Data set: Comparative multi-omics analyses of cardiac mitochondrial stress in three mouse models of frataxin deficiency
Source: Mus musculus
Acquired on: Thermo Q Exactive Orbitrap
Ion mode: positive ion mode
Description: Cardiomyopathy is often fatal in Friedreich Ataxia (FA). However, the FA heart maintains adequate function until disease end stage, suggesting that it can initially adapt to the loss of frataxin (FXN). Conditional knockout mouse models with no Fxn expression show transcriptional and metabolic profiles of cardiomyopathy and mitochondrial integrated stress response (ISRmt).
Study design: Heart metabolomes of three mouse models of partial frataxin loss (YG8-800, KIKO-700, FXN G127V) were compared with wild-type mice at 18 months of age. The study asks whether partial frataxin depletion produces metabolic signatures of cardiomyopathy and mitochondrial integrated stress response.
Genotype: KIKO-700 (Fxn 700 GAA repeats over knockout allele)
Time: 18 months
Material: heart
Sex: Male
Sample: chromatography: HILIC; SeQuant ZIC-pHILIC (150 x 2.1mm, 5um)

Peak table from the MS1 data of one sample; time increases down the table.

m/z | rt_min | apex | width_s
231.098 | 10.89 | 2.9e5 | 15
110.071 | 10.89 | 2.0e5 | 19
163.072 | 10.89 | 1.8e5 | 11
276.067 | 10.89 | 1.7e5 | 10
228.111 | 10.89 | 1.5e5 | 9
155.043 | 10.89 | 1.5e5 | 12
302.135 | 10.89 | 1.1e5 | 12
246.156 | 10.89 | 1.1e5 | 11
164.082 | 10.89 | 1.0e5 | 16
428.037 | 10.89 | 9.7e4 | 11
157.074 | 10.89 | 9.6e4 | 13
213.095 | 10.89 | 7.8e4 | 15
204.098 | 10.89 | 7.7e4 | 6
282.119 | 10.89 | 7.4e4 | 15
241.155 | 10.89 | 6.9e4 | 17
175.108 | 10.89 | 6.9e4 | 16
112.087 | 10.89 | 6.5e4 | 19
246.080 | 10.89 | 6.1e4 | 16
316.151 | 10.89 | 5.7e4 | 9
200.008 | 10.89 | 5.2e4 | 12
116.107 | 10.89 | 5.0e4 | 15
364.118 | 10.89 | 4.7e4 | 16
172.097 | 10.89 | 4.7e4 | 12
122.071 | 10.89 | 4.6e4 | 7
170.081 | 10.89 | 4.5e4 | 12
177.066 | 10.89 | 4.0e4 | 43
269.115 | 10.91 | 3.7e5 | 9
323.182 | 10.91 | 2.1e5 | 12
204.135 | 10.91 | 1.6e5 | 15
284.080 | 10.91 | 1.6e5 | 12
320.091 | 10.91 | 1.5e5 | 9
320.146 | 10.91 | 1.2e5 | 10
249.096 | 10.91 | 1.1e5 | 9
181.108 | 10.91 | 1.1e5 | 11
879.173 | 10.91 | 1.0e5 | 6
234.077 | 10.91 | 1.0e5 | 11
346.161 | 10.91 | 8.1e4 | 11
165.114 | 10.91 | 6.1e4 | 21
373.172 | 10.91 | 6.0e4 | 16
244.166 | 10.91 | 5.8e4 | 13
194.103 | 10.91 | 5.1e4 | 17
711.070 | 10.91 | 4.7e4 | 7
212.082 | 10.91 | 4.2e4 | 10
309.166 | 10.93 | 3.3e5 | 13
238.045 | 10.93 | 2.7e5 | 7
359.193 | 10.93 | 2.5e5 | 12
150.076 | 10.93 | 1.9e5 | 13
170.093 | 10.93 | 1.6e5 | 25
323.145 | 10.93 | 1.3e5 | 13
194.058 | 10.93 | 1.3e5 | 11
212.087 | 10.93 | 1.3e5 | 11
198.011 | 10.93 | 1.3e5 | 16
315.239 | 10.93 | 7.8e4 | 13
227.126 | 10.93 | 7.1e4 | 10
175.119 | 10.93 | 6.9e4 | 11
227.105 | 10.93 | 5.9e4 | 12
101.035 | 10.93 | 4.7e4 | 11
215.139 | 10.93 | 4.6e4 | 7
172.170 | 10.93 | 4.1e4 | 13
113.035 | 10.93 | 4.0e4 | 19
111.092 | 10.93 | 3.7e4 | 18
272.172 | 10.95 | 2.5e5 | 9
537.223 | 10.95 | 2.0e5 | 13
365.106 | 10.95 | 1.2e5 | 9
198.053 | 10.95 | 1.1e5 | 12
362.102 | 10.95 | 1.1e5 | 12
97.076 | 10.95 | 8.3e4 | 18
333.169 | 10.95 | 7.5e4 | 16
84.081 | 10.95 | 6.8e4 | 18
715.064 | 10.95 | 6.3e4 | 7
713.068 | 10.95 | 6.1e4 | 7
218.150 | 10.95 | 5.0e4 | 5
351.213 | 10.95 | 4.6e4 | 11
140.071 | 10.95 | 4.5e4 | 19
198.085 | 10.97 | 3.7e5 | 7
141.066 | 10.97 | 1.9e5 | 29
637.136 | 10.97 | 1.7e5 | 7
359.156 | 10.97 | 1.1e5 | 11
213.051 | 10.97 | 9.2e4 | 11
262.142 | 10.97 | 9.1e4 | 11
97.027 | 10.97 | 8.9e4 | 14
469.071 | 10.97 | 8.0e4 | 18
252.144 | 10.97 | 7.1e4 | 22
332.146 | 10.97 | 6.7e4 | 16
206.049 | 10.97 | 6.2e4 | 8
495.068 | 10.97 | 5.6e4 | 4
758.222 | 10.97 | 4.6e4 | 13
563.127 | 10.99 | 1.8e5 | 7
688.116 | 10.99 | 1.3e5 | 13
248.136 | 10.99 | 8.5e4 | 11
392.034 | 10.99 | 7.5e4 | 5
473.120 | 10.99 | 6.4e4 | 10
159.083 | 10.99 | 6.2e4 | 11
146.118 | 10.99 | 4.0e4 | 23
199.108 | 10.99 | 4.0e4 | 10
201.124 | 10.99 | 3.8e4 | 7
250.093 | 11.01 | 2.7e5 | 15
176.093 | 11.01 | 2.1e5 | 18
114.055 | 11.01 | 1.9e5 | 25
298.097 | 11.01 | 1.2e5 | 15
70.065 | 11.01 | 1.0e5 | 6
541.149 | 11.01 | 1.0e5 | 13
138.092 | 11.01 | 4.3e4 | 12
123.092 | 11.01 | 4.3e4 | 12
259.093 | 11.01 | 3.9e4 | 5
164.092 | 11.03 | 2.1e5 | 17
275.124 | 11.03 | 1.8e5 | 16
351.199 | 11.03 | 1.5e5 | 12
283.042 | 11.03 | 1.1e5 | 12
88.039 | 11.03 | 1.1e5 | 23
333.570 | 11.03 | 1.0e5 | 11
295.114 | 11.03 | 9.1e4 | 12
387.191 | 11.03 | 6.0e4 | 7
241.228 | 11.03 | 5.8e4 | 29
232.082 | 11.03 | 5.4e4 | 7
262.104 | 11.03 | 5.0e4 | 6
160.074 | 11.05 | 9.5e4 | 16
348.030 | 11.05 | 7.5e4 | 12
160.062 | 11.05 | 5.8e4 | 8
74.125 | 11.05 | 3.5e4 | 8
182.093 | 11.05 | 3.4e4 | 24
717.117 | 11.07 | 2.2e5 | 17
133.097 | 11.07 | 1.3e5 | 16
70.065 | 11.07 | 1.1e5 | 8
98.984 | 11.07 | 1.1e5 | 7
130.098 | 11.07 | 9.9e4 | 13
119.035 | 11.07 | 5.3e4 | 12
238.092 | 11.09 | 3.1e5 | 17
115.087 | 11.09 | 2.7e5 | 22
97.028 | 11.09 | 2.5e5 | 13
74.013 | 11.09 | 2.2e5 | 13
87.016 | 11.09 | 2.0e5 | 14
523.167 | 11.09 | 1.8e5 | 13
77.236 | 11.09 | 1.7e5 | 12
252.108 | 11.09 | 1.7e5 | 27
371.056 | 11.09 | 1.4e5 | 19
158.093 | 11.09 | 1.0e5 | 12
74.012 | 11.09 | 7.5e4 | 13
164.074 | 11.11 | 6.7e4 | 16
204.087 | 11.11 | 6.7e4 | 18
77.234 | 11.11 | 6.1e4 | 10
487.065 | 11.11 | 4.3e4 | 11
393.117 | 11.11 | 4.3e4 | 10
110.027 | 11.11 | 4.2e4 | 11
117.074 | 11.11 | 4.0e4 | 10
178.103 | 11.11 | 3.9e4 | 10
348.089 | 11.13 | 4.0e5 | 17
251.070 | 11.13 | 3.2e5 | 14
348.099 | 11.13 | 2.5e5 | 14
202.071 | 11.13 | 1.2e5 | 17
137.059 | 11.13 | 9.8e4 | 30
463.171 | 11.13 | 7.5e4 | 7
153.077 | 11.13 | 5.9e4 | 25
953.199 | 11.13 | 2.7e4 | 6
982.202 | 11.15 | 1.8e5 | 11
878.201 | 11.15 | 1.0e5 | 10
115.095 | 11.15 | 8.9e4 | 26
348.024 | 11.15 | 5.8e4 | 14
104.107 | 11.17 | 2.2e5 | 17
133.074 | 11.17 | 1.3e5 | 4
457.169 | 11.17 | 1.2e5 | 21
160.134 | 11.17 | 1.1e5 | 4
185.071 | 11.19 | 3.2e5 | 13
305.102 | 11.19 | 2.5e5 | 15
125.000 | 11.19 | 2.1e5 | 12
166.027 | 11.19 | 1.9e5 | 15
140.011 | 11.19 | 8.1e4 | 18
482.199 | 11.19 | 6.1e4 | 9
305.171 | 11.19 | 4.5e4 | 10
183.062 | 11.19 | 4.3e4 | 19
86.097 | 11.21 | 1.5e5 | 411
252.054 | 11.21 | 1.4e5 | 13
128.144 | 11.21 | 8.4e4 | 389
395.162 | 11.21 | 7.8e4 | 17
591.104 | 11.21 | 6.3e4 | 10
359.169 | 11.21 | 6.2e4 | 12
76.020 | 11.21 | 5.7e4 | 12
553.120 | 11.21 | 5.0e4 | 7
373.323 | 11.21 | 4.3e4 | 25
818.204 | 11.21 | 4.1e4 | 10
184.084 | 11.23 | 4.0e5 | 12
471.141 | 11.23 | 2.3e5 | 11
360.151 | 11.23 | 2.0e5 | 25
173.092 | 11.23 | 3.7e4 | 10
377.099 | 11.23 | 3.5e4 | 9
308.077 | 11.25 | 3.9e5 | 15
206.056 | 11.25 | 3.4e5 | 15
351.188 | 11.25 | 1.8e5 | 18
290.080 | 11.25 | 1.6e5 | 15
308.067 | 11.25 | 1.5e5 | 13
162.022 | 11.25 | 1.4e5 | 16
218.114 | 11.25 | 1.3e5 | 16
306.076 | 11.25 | 1.0e5 | 22
131.163 | 11.25 | 9.5e4 | 24
483.187 | 11.25 | 7.6e4 | 7
304.176 | 11.25 | 7.4e4 | 102
942.223 | 11.25 | 7.0e4 | 10
165.114 | 11.25 | 6.2e4 | 17
428.180 | 11.27 | 2.7e5 | 10
77.021 | 11.27 | 1.2e5 | 16
248.170 | 11.27 | 9.2e4 | 32
219.098 | 11.27 | 8.1e4 | 12
156.042 | 11.27 | 7.8e4 | 15
114.062 | 11.27 | 6.9e4 | 37
287.037 | 11.27 | 6.8e4 | 11
227.125 | 11.27 | 5.6e4 | 12
263.050 | 11.27 | 4.3e4 | 9
180.102 | 11.27 | 3.3e4 | 12
191.082 | 11.27 | 3.2e4 | 16
111.092 | 11.27 | 3.2e4 | 27
233.059 | 11.29 | 3.2e5 | 15
76.021 | 11.29 | 1.2e5 | 12
962.240 | 11.29 | 7.5e4 | 10
142.032 | 11.29 | 7.2e4 | 13
336.141 | 11.29 | 4.7e4 | 11
484.160 | 11.29 | 4.5e4 | 7
155.118 | 11.29 | 3.9e4 | 32
118.065 | 11.29 | 3.1e4 | 10
291.065 | 11.31 | 1.2e5 | 16
387.065 | 11.31 | 7.1e4 | 11
76.076 | 11.31 | 6.6e4 | 18
366.144 | 11.31 | 6.4e4 | 9
158.165 | 11.31 | 6.1e4 | 6
346.038 | 11.31 | 5.1e4 | 7
316.162 | 11.31 | 4.8e4 | 9
984.216 | 11.31 | 4.1e4 | 7
320.091 | 11.31 | 3.0e4 | 15
283.042 | 11.33 | 1.2e5 | 13
347.157 | 11.33 | 2.9e4 | 5
358.074 | 11.36 | 9.7e4 | 13
456.201 | 11.36 | 5.6e4 | 10
331.184 | 11.36 | 5.0e4 | 12
84.058 | 11.36 | 4.1e4 | 7
146.060 | 11.36 | 3.6e4 | 71
637.159 | 11.38 | 3.4e5 | 11
519.180 | 11.38 | 2.4e5 | 15
290.088 | 11.38 | 1.8e5 | 15
513.140 | 11.38 | 9.8e4 | 12
653.123 | 11.38 | 8.7e4 | 7
215.223 | 11.38 | 7.3e4 | 40
130.044 | 11.38 | 5.9e4 | 17
182.058 | 11.38 | 3.8e4 | 11
693.102 | 11.38 | 3.8e4 | 13
198.168 | 11.38 | 3.3e4 | 12
677.137 | 11.40 | 2.1e5 | 15
345.141 | 11.40 | 9.4e4 | 17
633.192 | 11.40 | 6.0e4 | 7
659.140 | 11.40 | 6.0e4 | 6
269.080 | 11.40 | 5.4e4 | 15
541.161 | 11.40 | 4.5e4 | 7
322.070 | 11.40 | 4.3e4 | 11
107.070 | 11.40 | 3.6e4 | 19
327.009 | 11.40 | 3.2e4 | 21
357.123 | 11.42 | 1.6e5 | 15
477.114 | 11.42 | 9.5e4 | 9
245.059 | 11.42 | 7.6e4 | 20
172.116 | 11.42 | 7.3e4 | 13
215.158 | 11.42 | 6.6e4 | 35
232.130 | 11.42 | 5.7e4 | 9
133.074 | 11.42 | 5.4e4 | 16
223.093 | 11.42 | 4.5e4 | 22
345.085 | 11.42 | 4.5e4 | 6
219.109 | 11.42 | 4.1e4 | 9
178.086 | 11.42 | 3.8e4 | 7
270.101 | 11.44 | 3.5e5 | 12
352.055 | 11.44 | 2.2e5 | 11
493.092 | 11.44 | 1.8e5 | 9
473.162 | 11.44 | 1.5e5 | 9
227.034 | 11.44 | 1.3e5 | 15
365.106 | 11.44 | 1.1e5 | 7
471.183 | 11.44 | 1.0e5 | 8
262.151 | 11.44 | 9.7e4 | 9
228.233 | 11.44 | 8.6e4 | 382
340.081 | 11.44 | 7.6e4 | 5
289.162 | 11.44 | 7.5e4 | 18
142.123 | 11.44 | 6.7e4 | 13
190.050 | 11.44 | 6.5e4 | 21
130.046 | 11.46 | 1.6e5 | 12
152.038 | 11.46 | 1.5e5 | 13
249.108 | 11.46 | 1.4e5 | 10
359.148 | 11.46 | 1.0e5 | 16
180.087 | 11.46 | 8.7e4 | 21
110.071 | 11.46 | 8.5e4 | 16
269.108 | 11.46 | 7.9e4 | 219
97.076 | 11.46 | 7.6e4 | 378
175.119 | 11.46 | 6.8e4 | 32
539.088 | 11.46 | 6.3e4 | 10
160.097 | 11.46 | 6.0e4 | 11
275.171 | 11.46 | 5.8e4 | 9
151.062 | 11.46 | 5.5e4 | 12
230.051 | 11.46 | 5.4e4 | 10
133.076 | 11.46 | 3.7e4 | 13
133.105 | 11.46 | 3.7e4 | 26
317.083 | 11.48 | 3.9e5 | 13
172.072 | 11.48 | 2.5e5 | 13
425.045 | 11.48 | 2.5e5 | 22
306.094 | 11.48 | 2.3e5 | 13
335.064 | 11.48 | 1.6e5 | 13
688.115 | 11.48 | 1.3e5 | 13
339.065 | 11.48 | 1.1e5 | 13
245.075 | 11.48 | 1.0e5 | 10
139.123 | 11.48 | 9.2e4 | 374
148.499 | 11.48 | 8.0e4 | 12
464.136 | 11.48 | 7.8e4 | 7
337.080 | 11.48 | 7.8e4 | 11
80.050 | 11.48 | 7.7e4 | 33
260.074 | 11.48 | 7.3e4 | 8
159.158 | 11.48 | 7.2e4 | 31
304.101 | 11.48 | 6.9e4 | 10
306.130 | 11.48 | 6.5e4 | 17
166.052 | 11.48 | 6.1e4 | 8
613.179 | 11.48 | 5.8e4 | 10
450.172 | 11.48 | 5.6e4 | 10
505.127 | 11.48 | 5.6e4 | 7
180.045 | 11.48 | 5.5e4 | 30
153.077 | 11.48 | 5.2e4 | 7
120.081 | 11.48 | 4.7e4 | 100
367.123 | 11.48 | 4.4e4 | 6
684.204 | 11.48 | 4.3e4 | 12
480.114 | 11.50 | 2.8e5 | 12
345.096 | 11.50 | 1.8e5 | 10
172.061 | 11.50 | 1.8e5 | 11
617.142 | 11.50 | 1.0e5 | 21
95.024 | 11.50 | 9.5e4 | 13
392.034 | 11.50 | 9.5e4 | 15
167.082 | 11.50 | 7.6e4 | 410
355.043 | 11.50 | 7.1e4 | 13
114.071 | 11.50 | 6.2e4 | 82
136.112 | 11.50 | 6.1e4 | 41
292.083 | 11.50 | 5.7e4 | 6
128.082 | 11.50 | 5.2e4 | 17
159.100 | 11.50 | 5.0e4 | 35
242.007 | 11.50 | 5.0e4 | 6
594.401 | 11.50 | 4.6e4 | 13
263.160 | 11.50 | 3.0e4 | 12
131.034 | 11.52 | 3.2e5 | 11
233.150 | 11.52 | 3.2e5 | 13
323.182 | 11.52 | 2.6e5 | 17
170.043 | 11.52 | 2.6e5 | 13
206.654 | 11.52 | 2.3e5 | 6
332.095 | 11.52 | 2.1e5 | 8
194.118 | 11.52 | 2.1e5 | 417
319.120 | 11.52 | 1.9e5 | 12
282.119 | 11.52 | 1.5e5 | 13
220.025 | 11.52 | 1.2e5 | 12
208.064 | 11.52 | 1.0e5 | 12
230.140 | 11.52 | 1.0e5 | 226
637.233 | 11.52 | 1.0e5 | 17
85.028 | 11.52 | 9.7e4 | 11
294.130 | 11.52 | 9.6e4 | 12
317.095 | 11.52 | 9.6e4 | 8
158.081 | 11.52 | 9.2e4 | 192
206.114 | 11.52 | 8.6e4 | 13
127.050 | 11.52 | 8.5e4 | 365
227.061 | 11.52 | 8.0e4 | 80
529.174 | 11.52 | 7.3e4 | 8
345.106 | 11.52 | 7.2e4 | 12
136.022 | 11.52 | 6.4e4 | 42
117.102 | 11.52 | 6.2e4 | 69
226.038 | 11.52 | 6.1e4 | 11
201.124 | 11.52 | 5.4e4 | 32
123.092 | 11.52 | 5.3e4 | 28
206.049 | 11.52 | 4.7e4 | 8
163.087 | 11.52 | 4.5e4 | 30
168.033 | 11.54 | 1.7e5 | 12
189.087 | 11.54 | 1.6e5 | 15
657.121 | 11.54 | 1.0e5 | 10
268.061 | 11.54 | 1.0e5 | 16
146.165 | 11.54 | 8.8e4 | 38
339.078 | 11.54 | 8.0e4 | 11
318.130 | 11.54 | 6.5e4 | 15
252.144 | 11.54 | 6.4e4 | 253
252.083 | 11.54 | 5.0e4 | 11
149.024 | 11.54 | 4.7e4 | 49
722.196 | 11.54 | 4.5e4 | 5
213.094 | 11.54 | 3.2e4 | 11
667.136 | 11.56 | 2.2e5 | 13
130.045 | 11.56 | 1.5e5 | 15
252.054 | 11.56 | 8.5e4 | 11
473.075 | 11.56 | 8.1e4 | 10
354.285 | 11.56 | 8.0e4 | 10
466.125 | 11.56 | 7.5e4 | 11
165.066 | 11.56 | 6.2e4 | 20
410.177 | 11.56 | 6.1e4 | 12
130.057 | 11.56 | 6.0e4 | 12
361.060 | 11.56 | 5.7e4 | 10
597.125 | 11.56 | 5.3e4 | 9
172.170 | 11.56 | 5.1e4 | 162
502.096 | 11.56 | 5.0e4 | 10
575.143 | 11.56 | 4.3e4 | 6
376.136 | 11.56 | 3.7e4 | 7
214.091 | 11.58 | 2.7e5 | 26
332.039 | 11.58 | 2.1e5 | 12
274.104 | 11.58 | 1.6e5 | 13
790.105 | 11.58 | 1.6e5 | 14
652.230 | 11.58 | 1.3e5 | 12
296.051 | 11.58 | 1.3e5 | 14
186.034 | 11.58 | 7.8e4 | 91
155.082 | 11.58 | 6.6e4 | 10
488.107 | 11.58 | 4.9e4 | 8
